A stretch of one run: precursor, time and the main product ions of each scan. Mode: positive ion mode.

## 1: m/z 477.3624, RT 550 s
over 50%: 477.3609
up to 15%: 123.0474 184.8948 337.1092

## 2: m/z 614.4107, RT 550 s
over 50%: 614.4091
up to 15%: 125.0976 155.0693 177.1129 313.2771 331.1812 456.3869 611.4708 612.4473 612.7209

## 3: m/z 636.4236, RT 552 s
over 50%: 636.4214
up to 15%: 89.0612 133.0880 177.1163 331.1779 339.1825 477.3651 633.4454 633.9451 634.4536

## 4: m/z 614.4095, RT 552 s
over 50%: 614.4095
up to 15%: 89.0616 133.0865 177.1156 333.1779 337.1081 409.3505 551.3242 611.4352 612.4461

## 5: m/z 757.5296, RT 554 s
over 50%: 757.5290
up to 15%: 117.0909 278.2516 447.2991 505.3367 621.4261 753.9998 754.5104 755.0057 755.5239

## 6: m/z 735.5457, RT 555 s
over 50%: 108.0872 115.0777 117.0923 175.1349 570.4888 731.9851 732.4880
15 to 50%: 99.0817 157.1243 467.3151

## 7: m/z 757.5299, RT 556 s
over 50%: 757.5296
up to 15%: 117.0927 175.1343 389.2551 447.2977 505.3403 563.3849 621.4279 753.9981 754.5101

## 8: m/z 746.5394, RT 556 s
over 50%: 117.0922 175.1347 389.2560 447.2991 505.3416 563.3840 584.4966 621.4266 744.8551
15 to 50%: 679.4683

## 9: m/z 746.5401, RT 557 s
over 50%: 117.0927 175.1349 389.2570 447.2998 505.3427 563.3845 621.4304 744.8570
15 to 50%: 679.4716 737.5154

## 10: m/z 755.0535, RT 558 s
over 50%: 389.2573 447.2983 505.3440 563.3874 621.4301 753.4968
15 to 50%: 117.0925 175.1355 186.1270 679.4728

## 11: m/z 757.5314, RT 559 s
over 50%: 757.5320
up to 15%: 117.0927 389.2581 447.3004 505.3452 563.3893 621.4280 679.4730 737.5153

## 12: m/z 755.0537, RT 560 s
over 50%: 117.0929 175.1360 186.1264 389.2571 447.2998 505.3427 563.3873 621.4294 679.4723 753.5001

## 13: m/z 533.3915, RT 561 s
over 50%: 533.3896
up to 15%: 249.1132 262.2596 279.1584 337.1120 531.3917

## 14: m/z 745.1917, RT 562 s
over 50%: 117.0927 389.2578 447.2998 505.3437 742.5093 745.1906
15 to 50%: 115.0771 175.1355 563.3849 743.0099

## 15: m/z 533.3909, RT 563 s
over 50%: 533.3892
up to 15%: 249.1120 251.1256 262.2572 279.1601 531.3916

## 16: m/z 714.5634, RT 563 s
over 50%: 262.2570
15 to 50%: 263.2607 516.4861 534.4957
up to 15%: 250.2561 272.2626 280.2669 504.4858 517.4913 696.5542

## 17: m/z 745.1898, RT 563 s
over 50%: 742.5073 743.0091 745.1903
15 to 50%: 115.0768 117.0928 389.2567 447.2978 505.3425 563.3853 743.5133

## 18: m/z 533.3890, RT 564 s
over 50%: 533.3893
up to 15%: 105.0716 249.1138 262.2580 275.1278 337.1073 531.3950

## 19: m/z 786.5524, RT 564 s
over 50%: 786.5526
up to 15%: 154.0893 243.2141 260.2396 447.3016 563.3900 570.5397 588.5425 750.5972 757.5281

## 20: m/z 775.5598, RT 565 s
over 50%: 117.0926 175.1347 389.2552 447.2987 505.3433 563.3865 621.4288
15 to 50%: 233.1780 679.4701 737.5129

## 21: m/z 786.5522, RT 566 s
over 50%: 786.5519
up to 15%: 117.0915 175.1337 260.2406 389.2534 447.3039 505.3433 563.3854 621.4277 679.4745

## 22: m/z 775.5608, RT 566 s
over 50%: 117.0925 175.1348 389.2551 447.2985 505.3401 563.3839 621.4265 679.4702 737.5125
15 to 50%: 186.1262

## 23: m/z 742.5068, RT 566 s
over 50%: 742.5063
up to 15%: 115.0770 117.0924 389.2591 505.3449 563.3907 621.4270 719.5010 720.0016 739.5204

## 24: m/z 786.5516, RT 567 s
over 50%: 786.5515
up to 15%: 117.0922 175.1346 389.2560 447.3002 505.3419 563.3863 621.4290 679.4713

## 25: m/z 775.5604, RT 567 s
over 50%: 117.0923 175.1353 389.2560 447.2989 505.3419 563.3860 621.4263 679.4680
15 to 50%: 157.1049 737.5129

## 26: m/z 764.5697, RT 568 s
over 50%: 108.0875 117.0921 157.1242 175.1344
15 to 50%: 87.0455 99.0823 115.0767 137.1078 166.1291 233.1759

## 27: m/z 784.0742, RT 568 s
over 50%: 117.0926 175.1349 389.2574 447.2986 505.3405 563.3829 621.4282 679.4724
15 to 50%: 233.1767 737.5183

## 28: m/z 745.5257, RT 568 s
over 50%: 742.5045 743.0065 745.5222
15 to 50%: 743.5074 744.0129
up to 15%: 115.0760 117.0926 389.2548 505.3411 737.5229

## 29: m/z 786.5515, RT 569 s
over 50%: 786.5505
up to 15%: 117.0915 389.2552 447.3008 505.3405 563.3856 621.4284 679.4717 737.5098

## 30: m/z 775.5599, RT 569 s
over 50%: 117.0924 175.1347 389.2563 447.2988 505.3414 563.3846 621.4274 679.4697
15 to 50%: 233.1767 737.5147

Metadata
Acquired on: maXis
Sample: dose: low; material: swab
Project: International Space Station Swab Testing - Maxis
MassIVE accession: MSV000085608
